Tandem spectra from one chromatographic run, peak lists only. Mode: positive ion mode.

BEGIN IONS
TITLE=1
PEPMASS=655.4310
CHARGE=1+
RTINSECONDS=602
207.162 3
228.193 3
238.117 4
269.118 3
285.337 3
308.141 5
313.269 3
341.371 5
369.311 9
444.001 4
447.262 3
452.262 6
470.544 18
471.370 3
501.270 3
531.399 5
543.311 9
544.139 4
545.403 51
557.350 6
558.414 12
572.066 3
573.382 4
579.502 6
592.422 19
595.407 3
596.365 3
597.471 23
599.348 100
600.311 15
607.214 9
610.482 11
619.422 4
625.351 3
637.480 34
638.522 6
END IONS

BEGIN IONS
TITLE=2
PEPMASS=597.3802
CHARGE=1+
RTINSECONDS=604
293.257 15
307.130 20
355.239 24
363.315 17
368.291 10
370.285 10
400.363 10
411.245 10
415.359 13
443.294 9
454.376 44
461.258 21
469.305 38
476.033 17
483.246 14
489.117 11
499.483 31
505.415 25
507.803 20
513.154 17
515.719 11
522.166 13
523.503 14
534.653 33
537.472 14
538.450 14
539.294 22
540.195 15
541.233 55
552.435 70
555.863 16
561.178 37
561.884 14
565.476 38
579.285 100
580.301 46
END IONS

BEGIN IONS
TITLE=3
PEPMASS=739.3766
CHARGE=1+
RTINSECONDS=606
200.990 17
291.181 21
357.042 16
366.425 17
430.104 17
436.382 16
455.227 29
472.493 30
531.324 28
532.433 16
535.435 23
539.430 16
545.463 48
549.493 19
554.557 46
560.891 20
571.004 25
585.133 15
602.915 31
607.417 27
609.527 21
618.625 26
626.514 28
632.355 16
637.314 34
641.505 51
654.553 20
679.662 34
680.399 18
694.474 35
695.652 100
703.309 26
707.491 18
718.031 17
721.383 77
722.862 21
END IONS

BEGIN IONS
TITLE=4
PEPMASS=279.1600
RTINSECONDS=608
109.147 1
123.098 1
139.143 2
141.079 1
148.977 25
163.113 3
164.145 1
165.184 3
167.096 6
169.087 1
203.175 1
205.002 100
208.154 4
209.089 2
219.219 2
221.115 3
223.285 3
233.144 4
234.220 1
235.137 2
238.047 1
243.207 9
251.210 2
261.163 22
261.984 3
END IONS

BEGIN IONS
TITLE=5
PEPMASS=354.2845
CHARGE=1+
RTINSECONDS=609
103.029 100
163.147 2
175.067 78
255.123 2
266.975 2
284.281 1
293.787 2
309.177 6
310.049 2
312.268 1
318.276 1
319.384 2
336.403 11
337.211 32
END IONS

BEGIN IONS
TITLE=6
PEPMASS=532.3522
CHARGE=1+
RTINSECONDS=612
319.108 4
375.171 100
431.233 79
487.295 29
532.353 4
END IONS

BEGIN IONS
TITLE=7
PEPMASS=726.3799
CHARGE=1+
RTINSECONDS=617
223.229 13
240.265 9
292.179 11
294.367 10
307.115 11
363.348 13
365.378 14
393.243 17
420.400 9
452.416 10
509.455 19
531.475 18
532.257 25
536.686 11
541.574 47
585.592 26
590.022 13
605.279 13
623.167 33
627.591 14
628.605 29
639.545 25
645.640 19
655.411 16
663.368 14
666.466 10
668.447 34
681.234 29
682.577 38
683.342 13
688.209 23
690.302 100
694.767 22
708.598 33
709.428 42
724.396 87
END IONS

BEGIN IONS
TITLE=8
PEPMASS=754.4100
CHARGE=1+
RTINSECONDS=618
318.257 9
393.330 8
404.222 11
425.256 13
454.424 10
487.328 11
490.478 12
531.806 18
565.042 9
569.568 17
571.648 9
582.554 17
584.490 9
587.561 12
625.226 11
630.616 9
633.443 25
655.376 16
656.436 26
664.229 9
673.443 16
676.407 8
678.978 9
691.514 36
692.236 16
694.536 36
695.524 17
696.344 12
704.080 16
708.794 14
710.104 25
718.428 43
722.397 8
736.503 100
737.581 26
754.415 31
END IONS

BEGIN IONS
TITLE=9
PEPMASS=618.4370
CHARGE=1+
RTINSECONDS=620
132.037 46
165.081 6
235.241 6
250.824 4
291.233 15
335.280 6
379.070 6
396.994 4
433.436 4
441.530 4
447.423 18
477.272 5
485.550 4
487.469 4
488.304 5
509.606 5
513.307 5
519.444 16
520.398 13
521.307 7
529.570 10
533.529 7
537.179 8
545.398 16
546.370 12
555.366 9
558.303 5
559.377 6
560.448 91
562.466 6
573.421 100
574.849 5
582.630 6
583.611 11
600.405 69
601.443 20
END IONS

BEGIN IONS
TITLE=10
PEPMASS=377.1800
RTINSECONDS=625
263.045 14
264.049 49
265.051 57
319.107 4
320.111 40
321.114 100
377.177 35
END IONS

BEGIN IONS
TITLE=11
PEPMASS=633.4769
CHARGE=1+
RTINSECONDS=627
212.075 1
293.141 4
321.322 2
389.249 2
441.228 2
449.464 1
467.372 1
470.995 1
482.298 3
519.347 1
528.560 2
535.446 3
543.277 4
544.464 3
545.410 2
546.418 3
547.374 2
562.484 2
565.559 1
570.151 4
571.129 2
574.235 3
575.406 3
577.467 2
587.424 2
588.331 100
589.358 14
590.422 2
591.767 2
592.632 2
597.365 2
598.616 2
601.453 2
615.369 26
616.462 9
617.445 12
END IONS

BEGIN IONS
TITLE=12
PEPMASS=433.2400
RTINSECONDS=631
98.984 100
100.988 2
139.042 1
149.022 2
151.013 1
167.195 1
208.951 7
210.949 9
221.083 1
244.998 4
264.049 5
265.050 4
279.223 2
290.744 1
319.112 3
320.112 12
321.029 3
321.114 19
375.157 2
376.174 8
377.086 2
377.177 28
390.321 1
420.673 1
END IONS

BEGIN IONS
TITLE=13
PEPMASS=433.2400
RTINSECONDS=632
127.108 1
140.935 1
275.081 3
289.078 2
293.164 1
318.963 2
320.904 12
322.183 1
322.940 10
375.135 2
376.116 31
377.128 100
377.936 3
388.281 1
415.357 3
416.329 2
END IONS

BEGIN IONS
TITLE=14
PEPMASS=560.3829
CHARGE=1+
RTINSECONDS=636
121.040 14
207.238 12
221.985 8
328.914 5
371.386 16
373.354 11
375.101 12
388.286 21
400.281 10
430.369 47
470.351 10
479.303 7
487.300 100
487.915 16
500.359 21
504.406 26
515.468 25
524.402 20
542.352 32
END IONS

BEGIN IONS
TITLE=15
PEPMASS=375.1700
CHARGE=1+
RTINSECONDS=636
263.046 49
319.108 100
375.171 52
END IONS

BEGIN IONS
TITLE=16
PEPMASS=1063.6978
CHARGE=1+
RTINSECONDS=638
345.278 22
461.492 22
485.451 22
509.322 24
531.380 44
532.234 69
555.257 40
564.380 39
579.379 33
603.376 20
642.752 16
680.962 27
707.361 24
709.559 42
721.405 34
739.491 73
762.502 16
820.358 25
847.476 22
881.563 17
885.744 23
905.710 30
911.474 22
915.913 42
949.476 30
967.397 35
969.958 17
971.690 33
976.511 23
1003.521 22
1004.410 100
1018.735 34
1020.110 30
1021.127 15
1027.296 18
1046.593 37
END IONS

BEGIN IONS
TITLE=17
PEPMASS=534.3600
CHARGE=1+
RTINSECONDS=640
107.120 3
124.973 3
136.001 3
138.862 3
145.120 3
287.333 3
320.109 4
348.323 3
356.120 3
375.171 19
376.174 81
377.177 100
387.186 3
431.222 9
432.235 41
433.238 95
455.550 3
488.291 6
489.302 44
503.155 3
534.362 5
END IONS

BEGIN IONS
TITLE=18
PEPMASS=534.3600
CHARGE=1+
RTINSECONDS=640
376.257 1
431.269 2
432.241 11
433.236 18
487.562 3
488.345 29
489.316 100
END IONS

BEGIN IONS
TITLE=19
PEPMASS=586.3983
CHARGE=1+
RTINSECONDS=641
131.134 2
201.156 5
265.183 2
275.086 2
285.236 2
323.245 3
355.265 1
379.332 2
431.298 16
433.716 2
435.378 9
445.653 1
451.148 2
481.266 5
482.250 3
483.154 2
487.279 100
488.439 4
493.559 2
510.324 3
512.158 5
513.244 2
523.399 5
526.289 14
527.281 4
529.229 2
530.284 3
541.354 11
542.119 2
545.301 11
547.210 3
550.289 3
554.475 2
563.179 4
568.255 7
569.441 49
END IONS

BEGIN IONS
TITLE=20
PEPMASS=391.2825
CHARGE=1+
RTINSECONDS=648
113.083 30
149.011 94
167.038 19
261.067 22
277.924 2
279.166 100
328.224 2
335.111 5
346.316 2
373.276 6
374.329 2
END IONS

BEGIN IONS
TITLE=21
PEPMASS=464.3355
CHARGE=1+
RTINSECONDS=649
123.146 6
137.147 3
145.061 3
157.174 3
159.118 4
163.175 4
171.200 4
173.203 3
187.179 3
191.045 3
215.128 3
217.209 3
231.138 5
243.226 13
257.182 3
258.069 4
285.288 4
297.148 13
298.215 23
299.088 4
310.292 5
334.257 5
387.242 12
401.275 8
404.274 5
405.207 4
406.154 4
407.193 6
408.187 96
409.156 17
419.237 53
433.269 20
434.266 10
446.237 34
447.163 100
449.241 4
END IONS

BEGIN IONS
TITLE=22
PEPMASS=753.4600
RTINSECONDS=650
211.014 13
267.168 44
346.328 8
362.358 10
389.348 16
409.217 7
423.218 5
428.436 6
450.488 5
488.304 6
491.410 5
515.629 5
523.390 7
531.236 11
542.333 6
563.532 5
568.634 12
591.376 10
595.277 6
610.725 5
612.997 12
640.709 7
648.515 6
655.550 13
661.570 5
669.211 6
680.470 8
691.005 19
693.049 8
694.164 10
695.718 5
708.622 10
721.486 7
726.060 7
735.520 43
736.658 100
END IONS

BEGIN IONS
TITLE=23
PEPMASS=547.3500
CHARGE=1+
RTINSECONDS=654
251.109 2
270.324 2
277.308 2
279.167 2
291.223 4
313.361 2
361.396 3
362.339 10
399.299 2
405.414 3
442.360 9
446.212 3
448.388 3
449.405 2
455.314 5
460.195 4
462.498 3
468.926 3
473.225 2
484.328 9
485.465 2
487.527 5
488.512 7
489.368 4
493.864 4
501.566 13
502.279 58
503.181 2
504.658 3
511.304 4
515.349 6
528.677 4
529.414 48
530.371 100
531.036 5
538.763 3
END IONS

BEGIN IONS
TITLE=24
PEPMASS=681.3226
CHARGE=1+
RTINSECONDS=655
194.950 100
262.010 2
307.747 3
326.102 2
361.250 2
395.431 2
412.863 2
418.324 2
445.418 3
459.342 2
465.301 2
482.318 3
495.512 3
496.472 12
509.800 2
533.490 3
535.681 2
541.375 2
551.429 3
559.405 3
560.274 6
576.647 2
594.306 3
595.415 3
608.499 2
618.447 8
621.439 6
623.529 2
625.473 3
636.611 4
642.824 3
645.457 6
651.443 4
662.614 6
663.466 32
664.362 16
END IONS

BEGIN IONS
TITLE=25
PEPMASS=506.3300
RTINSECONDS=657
123.053 1
195.019 2
265.248 2
334.315 1
341.189 1
385.244 1
415.233 2
418.178 1
419.254 7
425.238 1
433.297 2
443.224 5
447.162 2
449.191 1
461.304 12
462.030 2
462.987 2
464.309 2
471.280 2
488.323 12
489.316 100
490.297 2
END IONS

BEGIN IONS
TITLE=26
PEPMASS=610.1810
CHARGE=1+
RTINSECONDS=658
100.112 1
149.044 17
167.054 4
221.083 27
225.042 3
239.093 13
266.998 4
281.049 16
285.008 29
299.060 20
339.035 2
344.974 5
355.068 100
373.075 1
400.983 9
415.034 10
418.993 7
425.323 4
489.052 2
END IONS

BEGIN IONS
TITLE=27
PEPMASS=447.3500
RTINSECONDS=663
83.111 4
99.124 17
141.091 74
148.194 1
149.039 7
167.064 2
170.097 1
176.137 2
188.103 2
199.199 2
234.193 2
286.277 2
289.099 100
290.002 2
293.206 2
294.178 2
307.176 54
308.031 3
316.266 2
339.299 2
342.418 2
343.064 3
354.770 2
384.343 5
387.198 6
388.417 5
389.239 4
391.256 13
391.903 2
402.284 6
405.109 4
406.912 2
411.021 2
429.227 25
430.303 12
431.218 82
END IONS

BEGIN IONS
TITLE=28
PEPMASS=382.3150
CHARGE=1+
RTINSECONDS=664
103.012 100
121.126 2
123.158 2
166.181 1
171.166 2
174.095 2
175.085 53
206.023 2
207.180 2
220.221 3
222.015 2
223.077 2
231.147 3
238.262 2
240.110 3
249.132 2
251.018 1
256.257 1
269.175 1
284.252 2
291.322 4
294.195 2
304.861 2
306.720 1
319.246 6
322.123 9
323.099 3
326.224 2
328.287 1
334.170 2
336.294 9
337.279 47
338.278 3
346.411 7
364.339 28
365.386 17
END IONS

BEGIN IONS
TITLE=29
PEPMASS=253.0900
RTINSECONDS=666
107.094 1
115.087 1
123.113 2
125.133 2
131.137 1
137.170 2
141.098 3
161.114 1
169.030 4
175.034 1
177.143 2
179.218 4
193.136 6
195.070 29
197.065 9
208.156 1
209.037 4
210.982 41
211.929 1
217.141 25
221.030 1
223.234 1
225.214 4
234.168 2
235.154 100
235.994 7
END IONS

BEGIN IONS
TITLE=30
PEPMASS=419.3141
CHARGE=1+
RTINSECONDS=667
123.078 1
127.062 59
136.991 1
149.046 13
154.968 3
183.055 4
197.052 2
226.052 1
237.128 3
245.139 2
247.111 2
257.142 1
261.081 3
265.264 10
265.956 2
275.021 100
289.295 2
293.156 47
301.174 4
302.031 2
329.113 1
331.290 4
333.804 2
345.155 1
346.142 2
356.199 5
359.209 6
361.003 3
373.264 3
374.366 11
375.152 2
382.937 2
391.261 2
401.280 15
402.229 16
410.814 4
END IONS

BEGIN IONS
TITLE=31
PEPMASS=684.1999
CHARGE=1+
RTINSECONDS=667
97.056 2
100.112 7
149.044 32
152.144 2
167.055 9
221.083 39
223.062 5
225.042 30
239.093 19
281.051 13
285.008 21
292.717 2
299.060 20
311.204 2
341.017 65
355.068 63
359.027 100
386.306 2
400.984 12
418.994 9
429.087 34
467.556 3
475.002 6
481.175 6
526.042 2
END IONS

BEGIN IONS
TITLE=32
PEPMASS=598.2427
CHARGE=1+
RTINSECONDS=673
96.873 2
99.953 2
100.112 2
119.934 2
159.043 2
211.018 6
225.137 2
242.805 2
266.186 3
274.811 2
275.940 2
329.099 2
337.022 8
373.913 2
393.084 100
428.503 2
440.113 2
441.087 6
446.942 2
449.147 97
456.830 2
497.150 15
576.361 2
END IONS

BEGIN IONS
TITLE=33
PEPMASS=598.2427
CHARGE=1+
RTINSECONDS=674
334.257 1
357.233 1
393.183 3
413.381 3
448.104 2
449.185 100
450.085 2
465.772 1
479.299 3
492.900 1
494.209 29
497.134 19
511.317 1
513.330 2
516.473 2
517.478 2
525.255 1
534.638 2
535.480 4
540.404 2
542.415 1
546.602 1
553.217 45
554.095 2
562.394 1
579.587 1
580.546 5
581.440 1
END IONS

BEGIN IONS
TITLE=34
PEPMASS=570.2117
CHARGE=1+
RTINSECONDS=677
155.032 4
173.142 2
178.186 2
185.131 2
208.956 2
245.238 6
293.213 4
297.325 2
311.300 9
329.277 2
361.376 3
371.345 9
385.318 51
391.333 9
398.362 2
437.410 2
449.228 15
455.437 2
463.224 2
465.330 10
466.384 2
469.391 2
472.350 5
479.551 2
483.312 6
485.129 2
489.395 8
507.396 15
517.472 2
525.286 43
527.835 2
538.423 3
539.691 4
552.282 93
553.399 100
558.140 3
END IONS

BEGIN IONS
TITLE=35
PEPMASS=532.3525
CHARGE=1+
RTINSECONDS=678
319.108 4
375.171 100
431.233 78
487.296 28
532.353 5
END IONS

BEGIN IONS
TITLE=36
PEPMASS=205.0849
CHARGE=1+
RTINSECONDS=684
85.108 7
94.980 2
109.083 8
121.128 9
137.178 3
143.970 3
144.997 10
147.029 24
149.060 21
159.121 3
163.000 38
163.951 100
177.088 25
187.085 35
188.183 11
END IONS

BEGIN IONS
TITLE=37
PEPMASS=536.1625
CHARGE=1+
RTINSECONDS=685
147.065 3
149.044 54
167.054 12
221.083 12
223.062 10
225.042 4
239.093 5
281.050 74
297.080 1
299.060 100
326.964 5
341.016 9
344.975 25
355.069 3
359.027 16
399.004 1
415.035 43
434.244 2
503.105 2
END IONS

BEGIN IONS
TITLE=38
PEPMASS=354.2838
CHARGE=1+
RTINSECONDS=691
103.028 100
175.067 71
267.024 2
294.197 3
309.250 7
312.970 1
319.314 1
336.336 10
337.224 37
END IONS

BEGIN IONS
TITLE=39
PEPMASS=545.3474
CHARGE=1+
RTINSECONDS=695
124.941 7
133.037 13
149.043 8
180.896 5
297.152 8
314.167 5
315.235 9
341.337 12
383.210 6
395.017 9
400.241 22
429.331 7
431.308 8
442.278 13
446.283 49
447.288 11
450.178 9
457.354 6
461.409 12
464.317 7
467.375 14
468.355 16
469.168 11
469.918 9
482.153 19
484.673 9
485.283 18
486.259 14
487.378 15
491.336 11
496.982 7
499.417 7
500.393 46
510.718 16
527.211 100
528.324 97
END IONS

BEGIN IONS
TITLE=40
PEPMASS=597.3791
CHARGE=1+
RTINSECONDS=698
194.992 9
197.120 10
236.045 13
307.080 12
353.216 16
355.233 19
356.304 11
361.037 9
433.043 11
465.365 10
476.810 28
481.277 30
499.436 9
504.610 9
505.274 12
506.601 12
515.081 12
516.427 11
520.055 14
521.311 15
523.178 15
524.342 11
525.683 25
534.394 24
537.852 17
539.429 17
541.361 31
551.466 29
552.271 24
553.226 11
555.308 22
561.538 17
562.612 14
565.427 19
579.398 100
580.437 28
END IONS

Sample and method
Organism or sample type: Mus musculus
Mass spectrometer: LTQ Orbitrap Velos
Sample: material: lung; method: lipidomics LC-MS/MS positive mode, LTQ Orbitrap Velos; time: 1 days
Data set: Mouse lung lipidome response to a wild type infectious clone of H7N9 Influenza virus and mutants
